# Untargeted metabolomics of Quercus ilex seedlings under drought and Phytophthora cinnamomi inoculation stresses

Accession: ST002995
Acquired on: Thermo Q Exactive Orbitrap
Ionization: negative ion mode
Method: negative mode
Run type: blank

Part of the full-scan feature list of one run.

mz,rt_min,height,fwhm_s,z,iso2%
414.8298,13.36,1.8e5,14,-,-
156.9618,13.36,1.6e5,10,-,-
414.8579,13.36,1.6e5,16,-,-
255.8600,13.36,2.5e5,12,-,-
341.8161,13.36,2.1e5,35,-,-
325.8528,13.36,1.6e5,13,-,-
365.8273,13.36,1.5e5,4,-,-
383.8320,13.37,4.1e5,20,-,-
159.8989,13.37,4.0e5,11,-,-
371.8493,13.37,3.8e5,14,-,-
336.8391,13.37,3.4e5,24,-,-
338.8740,13.37,2.2e5,9,-,-
230.7658,13.37,2.1e5,8,-,-
178.9399,13.37,2.0e5,26,-,-
183.9606,13.37,1.5e5,6,-,-
145.9305,13.37,2.2e6,30,-,-
227.9124,13.37,1.2e6,16,-,-
232.9019,13.37,5.9e5,16,-,-
232.7635,13.37,3.8e5,8,-,-
264.9094,13.37,2.6e5,12,-,-
401.7955,13.37,2.1e5,21,-,-
305.8159,13.37,1.9e5,17,-,-
463.8031,13.37,1.8e5,11,-,-
159.9649,13.37,1.7e5,14,-,-
316.9074,13.37,1.5e5,6,-,-
315.8445,13.38,1.7e6,38,-,-
97.4216,13.38,3.3e5,6,-,-
154.9463,13.38,3.0e5,24,-,-
245.8621,13.38,2.9e5,21,-,-
289.8686,13.38,1.6e5,5,-,-
257.8582,13.38,1.6e5,10,-,-
206.8988,13.38,4.2e5,49,-,-
341.8503,13.38,2.4e5,10,-,-
456.7981,13.38,2.3e5,16,-,-
335.8445,13.38,2.3e5,13,-,-
113.5572,13.38,2.2e5,3,-,-
585.7516,13.38,2.2e5,16,-,-
183.8862,13.38,1.9e5,12,-,-
108.9353,13.38,1.9e5,7,-,-
194.9553,13.38,1.8e5,4,-,-
